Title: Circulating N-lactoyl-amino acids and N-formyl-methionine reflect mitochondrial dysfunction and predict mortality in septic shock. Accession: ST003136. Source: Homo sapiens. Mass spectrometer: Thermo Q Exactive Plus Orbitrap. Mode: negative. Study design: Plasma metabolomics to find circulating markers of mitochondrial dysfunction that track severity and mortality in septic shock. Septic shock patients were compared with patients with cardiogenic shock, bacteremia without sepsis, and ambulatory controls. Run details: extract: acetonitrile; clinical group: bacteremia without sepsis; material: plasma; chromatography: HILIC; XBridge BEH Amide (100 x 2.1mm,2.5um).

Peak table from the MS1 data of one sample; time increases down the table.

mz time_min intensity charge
331.081 5.01 2.8e5 -
225.077 5.01 2.1e5 -
118.970 5.01 1.1e5 -
165.019 5.01 9.6e4 -
230.115 5.01 9.4e4 -
160.062 5.03 1.0e6 -
366.118 5.03 7.7e5 -
142.051 5.03 7.0e5 -
115.053 5.03 3.3e5 -
244.083 5.03 2.9e5 -
324.094 5.03 2.2e5 -
136.077 5.03 1.9e5 -
78.986 5.03 1.9e5 -
335.650 5.03 1.8e5 -
298.160 5.03 1.6e5 -
278.062 5.03 1.6e5 -
242.052 5.05 1.3e6 -
314.119 5.05 1.2e6 -
130.051 5.05 1.2e6 -
231.099 5.05 1.2e6 -
369.121 5.05 1.1e6 1
343.067 5.05 1.1e6 -
285.083 5.05 8.9e5 -
304.071 5.05 8.4e5 -
236.060 5.05 8.0e5 -
353.157 5.05 7.2e5 -
362.146 5.05 7.0e5 -
364.162 5.05 6.9e5 -
357.161 5.05 6.9e5 -
151.043 5.05 6.6e5 -
202.072 5.05 6.6e5 -
336.073 5.05 6.5e5 -
308.135 5.05 6.1e5 -
299.136 5.05 5.2e5 -
248.072 5.05 5.1e5 -
390.152 5.05 4.4e5 -
375.141 5.05 4.3e5 -
310.091 5.05 4.1e5 -
377.146 5.05 4.0e5 -
306.087 5.05 3.9e5 -
199.098 5.05 3.6e5 -
291.103 5.05 3.6e5 -
368.125 5.05 3.6e5 -
529.156 5.05 3.5e5 -
357.105 5.05 3.0e5 -
362.113 5.05 2.9e5 -
276.091 5.05 2.7e5 -
142.015 5.05 2.6e5 -
314.155 5.05 2.5e5 -
336.657 5.05 2.5e5 -
112.040 5.05 2.3e5 -
147.066 5.05 2.1e5 -
309.119 5.05 1.9e5 -
202.109 5.05 1.6e5 -
190.072 5.05 1.6e5 -
172.098 5.05 1.6e5 -
201.088 5.05 1.4e5 -
344.135 5.05 1.2e5 -
125.005 5.05 1.2e5 -
115.062 5.05 1.0e5 -
176.039 5.07 9.1e5 -
356.102 5.07 7.4e5 -
99.009 5.07 6.8e5 -
284.078 5.07 5.4e5 -
243.062 5.07 4.9e5 -
205.054 5.07 4.4e5 -
461.239 5.07 4.4e5 -
90.986 5.07 4.1e5 -
225.055 5.07 3.9e5 -
111.009 5.07 3.3e5 -
268.083 5.07 3.0e5 -
312.058 5.07 2.9e5 -
353.120 5.07 2.3e5 -
278.118 5.07 2.1e5 -
244.067 5.07 1.8e5 -
262.070 5.07 1.7e5 -
153.067 5.07 1.7e5 -
84.009 5.07 1.3e5 -
143.022 5.07 1.2e5 -
241.093 5.09 9.7e5 -
494.739 5.09 8.9e5 2
456.178 5.09 8.4e5 1
624.339 5.09 7.5e5 -
269.088 5.09 6.8e5 -
431.192 5.09 6.6e5 -
253.057 5.09 6.2e5 -
195.034 5.09 3.6e5 -
77.016 5.09 2.5e5 -
370.182 5.09 2.3e5 -
96.009 5.09 2.1e5 -
135.045 5.09 2.1e5 -
183.016 5.09 1.8e5 -
264.073 5.09 1.5e5 -
559.210 5.09 1.4e5 -
144.038 5.11 1.3e6 -
179.048 5.11 9.1e5 -
145.062 5.11 7.9e5 -
325.125 5.11 6.7e5 -
312.094 5.11 6.1e5 -
215.042 5.11 5.6e5 -
292.086 5.11 5.0e5 -
389.109 5.11 4.8e5 -
89.022 5.11 4.6e5 -
272.098 5.11 4.3e5 -
89.022 5.11 4.3e5 -
193.035 5.11 4.1e5 -
223.020 5.11 3.9e5 -
142.020 5.11 3.8e5 -
374.129 5.11 3.7e5 -
318.114 5.11 3.6e5 -
259.077 5.11 3.6e5 -
231.082 5.11 3.6e5 -
189.077 5.11 3.5e5 -
217.083 5.11 3.5e5 -
547.169 5.11 3.4e5 -
243.135 5.11 3.2e5 -
343.647 5.11 3.1e5 -
344.655 5.11 2.8e5 -
86.025 5.11 2.6e5 -
101.021 5.11 2.6e5 -
127.001 5.11 2.5e5 -
91.004 5.11 2.4e5 -
218.067 5.11 2.0e5 -
88.004 5.11 1.9e5 -
86.052 5.11 1.6e5 -
331.125 5.13 1.1e6 -
325.135 5.13 8.8e5 -
485.166 5.13 7.5e5 -
135.022 5.13 6.2e5 -
158.046 5.13 5.1e5 -
112.017 5.13 4.3e5 -
553.189 5.13 3.7e5 -
179.045 5.13 3.7e5 -
96.960 5.13 3.5e5 -
308.081 5.13 3.5e5 -
109.041 5.13 3.1e5 -
143.023 5.13 2.9e5 -
115.029 5.13 2.8e5 -
172.073 5.13 2.0e5 -
201.038 5.13 1.9e5 -
88.041 5.15 1.3e6 -
317.130 5.15 1.0e6 -
219.064 5.15 6.3e5 -
394.136 5.15 5.9e5 -
107.035 5.15 5.8e5 -
89.028 5.15 4.3e5 -
159.030 5.15 3.8e5 -
400.690 5.15 3.6e5 2
113.029 5.15 3.2e5 -
207.051 5.15 2.9e5 -
505.147 5.15 2.7e5 -
237.092 5.15 2.0e5 -
227.079 5.15 1.9e5 -
316.117 5.16 1.3e6 -
225.062 5.16 9.8e5 -
97.030 5.16 8.9e5 -
187.081 5.16 8.6e5 -
117.038 5.16 8.6e5 -
379.146 5.16 7.7e5 -
217.037 5.16 7.2e5 -
153.017 5.16 6.7e5 -
190.055 5.16 5.7e5 -
104.035 5.16 5.6e5 -
122.045 5.16 5.4e5 -
153.092 5.16 3.7e5 -
133.014 5.16 3.3e5 -
310.658 5.16 3.0e5 -
214.929 5.16 3.0e5 -
192.060 5.16 2.4e5 -
145.039 5.16 2.4e5 -
94.039 5.16 2.2e5 -
120.057 5.16 2.1e5 -
301.067 5.16 1.7e5 -
104.062 5.16 1.6e5 -
121.033 5.16 1.5e5 -
99.009 5.18 1.0e6 -
166.062 5.18 8.3e5 -
439.161 5.18 8.1e5 1
171.041 5.18 8.1e5 -
425.142 5.18 8.0e5 1
75.000 5.18 7.7e5 -
148.052 5.18 6.3e5 -
244.094 5.18 5.7e5 -
99.046 5.18 5.0e5 -
321.081 5.18 4.9e5 -
371.160 5.18 4.9e5 -
179.136 5.18 4.8e5 -
76.040 5.18 4.5e5 -
303.072 5.18 4.2e5 -
261.059 5.18 4.0e5 -
81.035 5.18 3.7e5 -
102.047 5.18 3.5e5 -
378.149 5.18 3.4e5 -
375.130 5.18 3.3e5 -
275.108 5.18 3.0e5 -
313.068 5.18 2.7e5 -
565.302 5.18 2.5e5 -
334.126 5.18 2.1e5 -
364.137 5.18 1.9e5 -
204.052 5.18 1.8e5 -
